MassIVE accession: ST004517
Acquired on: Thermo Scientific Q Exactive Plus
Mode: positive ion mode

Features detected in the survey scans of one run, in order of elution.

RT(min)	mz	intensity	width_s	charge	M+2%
9.83	516.3096	1.6e6	5	3	-
9.83	521.9850	1.5e6	6	3	-
9.83	596.3501	1.3e6	3	2	-
9.83	510.6342	1.3e6	5	3	-
9.83	256.1456	4.6e5	4	-	-
9.84	517.6445	8.9e5	7	3	-
9.84	524.9811	5.6e5	4	-	-
9.86	598.3532	1.5e6	6	2	-
9.86	432.1862	7.5e5	4	1	-
9.86	589.8398	6.0e5	5	2	-
9.87	535.3247	3.8e6	4	3	-
9.87	819.5100	9.4e5	3	2	-
9.87	365.2044	8.3e5	4	2	-
9.87	232.1456	6.1e5	3	-	-
9.88	409.2307	4.4e5	5	2	-
9.90	442.3162	1.8e6	3	1	-
9.90	536.6603	1.5e6	6	3	-
9.90	530.9848	1.4e6	5	3	-
9.90	525.3095	1.1e6	5	3	-
9.90	532.3198	1.0e6	6	3	-
9.90	371.2580	8.1e5	4	1	-
9.90	389.2685	6.6e5	4	1	-
9.90	434.2569	4.7e5	9	1	-
9.91	800.4265	3.2e6	5	1	12
9.93	626.8764	1.9e6	4	2	-
9.93	429.6047	1.4e6	4	3	-
9.93	618.3633	1.1e6	4	2	-
9.93	539.6567	4.9e5	4	-	-
9.93	423.9293	4.8e5	4	3	-
9.94	550.0001	3.3e6	3	3	-
9.94	451.2697	1.5e6	4	2	-
9.94	452.3116	8.6e5	4	1	-
9.94	841.5230	5.7e5	4	2	-
9.95	620.3663	1.6e6	6	2	-
9.95	257.1533	7.6e5	4	2	-
9.95	293.1958	6.4e5	10	1	-
9.95	611.8532	5.8e5	5	2	-
9.95	770.3797	5.1e5	9	1	-
9.97	557.0113	3.8e6	6	3	-
9.97	545.6600	1.6e6	5	3	-
9.97	551.3355	1.5e6	6	3	-
9.97	539.9849	1.2e6	5	3	-
9.98	546.9948	8.7e5	6	3	-
9.98	546.3527	4.4e5	3	-	-
9.99	576.0266	4.0e6	4	3	-
9.99	476.2122	8.8e5	4	1	-
9.99	863.5360	5.6e5	4	2	-
9.99	378.7041	4.6e5	5	2	-
9.99	424.0096	4.3e5	4	-	-
10.01	570.3511	4.1e6	4	3	-
10.01	657.4025	3.6e6	4	2	-
10.01	444.2799	3.2e6	4	3	-
10.01	564.6757	2.8e6	4	3	-
10.01	407.2790	2.6e6	4	1	-
10.01	648.8894	1.5e6	4	2	-
10.01	387.2173	1.1e6	5	2	-
10.01	438.6045	8.9e5	4	3	-
10.01	640.3760	8.8e5	4	2	-
10.01	423.7586	6.2e5	4	-	-
10.01	432.9290	5.9e5	4	3	-
10.01	428.0154	5.6e5	4	2	-
10.01	428.2665	4.8e5	4	-	-
10.01	427.2536	4.7e5	3	3	-
10.02	431.2435	2.5e6	6	2	-
10.02	844.4526	2.1e6	4	1	12
10.03	571.6866	3.5e6	6	3	-
10.03	422.7302	1.4e6	5	2	-
10.03	566.0113	1.3e6	6	3	-
10.03	560.3358	1.3e6	5	3	-
10.03	642.3793	1.2e6	6	2	-
10.03	554.6612	1.1e6	6	3	-
10.03	414.2168	8.7e5	5	2	-
10.05	254.1587	1.2e6	3	-	-
10.05	452.0428	8.4e5	4	-	-
10.05	451.7919	7.8e5	4	2	-
10.05	633.8663	4.4e5	5	2	-
10.06	590.7022	3.8e6	3	3	-
10.06	585.0269	3.7e6	3	3	-
10.06	579.3514	2.4e6	3	3	-
10.06	473.2829	1.6e6	4	2	-
10.06	439.2732	8.7e5	3	-	-
10.06	443.2788	8.3e5	3	2	-
10.06	561.6706	8.0e5	6	3	-
10.06	434.7656	7.4e5	3	2	-
10.06	439.0221	6.9e5	4	2	-
10.06	443.5296	6.7e5	3	-	-
10.06	435.0164	6.3e5	4	-	-
10.06	447.7862	4.7e5	3	-	-
10.06	447.5356	4.6e5	4	2	-
10.07	453.2801	1.2e6	4	3	-
10.07	447.6046	9.0e5	4	3	-
10.07	662.3896	5.8e5	4	2	-
10.07	470.2285	5.2e5	4	-	-
10.09	586.3622	3.6e6	6	3	-
10.09	679.4160	2.6e6	4	2	-
10.09	384.2954	2.4e6	10	1	3
10.09	580.6869	1.5e6	5	3	-
10.09	367.2690	1.2e6	12	1	-
10.09	670.9028	1.2e6	4	2	-
10.09	442.3163	7.2e5	3	-	-
